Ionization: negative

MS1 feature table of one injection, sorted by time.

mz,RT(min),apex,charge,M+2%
504.601,0.09,2.1e1,-,-
298.779,0.10,3.4e1,-,-
449.666,0.12,1.9e1,-,-
436.666,0.14,2.5e1,-,-
584.569,0.14,1.7e1,-,-
435.670,0.15,1.8e1,-,-
270.785,0.15,1.6e1,-,-
270.858,0.17,2.6e1,-,-
509.603,0.19,2.7e1,-,-
494.714,0.19,2.4e1,-,-
452.745,0.19,2.2e1,-,-
585.569,0.19,1.7e1,-,-
297.797,0.19,1.5e1,-,-
301.778,0.20,3.9e1,-,-
511.606,0.20,1.7e1,-,-
643.589,0.22,2.0e1,-,-
438.665,0.22,1.4e1,-,-
163.886,0.22,1.2e1,-,-
526.667,0.22,1.1e1,-,-
390.813,0.24,3.0e1,-,-
140.895,0.24,2.7e1,-,-
219.827,0.24,2.2e1,-,-
393.814,0.24,2.1e1,-,-
474.656,0.24,1.4e1,-,-
457.773,0.24,1.1e1,-,-
399.706,0.26,1.8e1,-,-
502.582,0.26,1.1e1,-,-
406.697,0.26,1.1e1,-,-
359.707,0.27,3.2e1,-,-
586.573,0.27,2.0e1,-,-
510.587,0.27,1.7e1,-,-
166.889,0.29,2.0e1,-,-
246.854,0.29,1.9e1,-,-
187.884,0.29,1.8e1,-,-
314.782,0.29,1.2e1,-,-
634.579,0.31,2.7e1,-,-
298.789,0.32,3.5e1,-,-
312.775,0.32,2.3e1,-,-
379.699,0.32,2.3e1,-,-
310.771,0.34,4.1e1,-,-
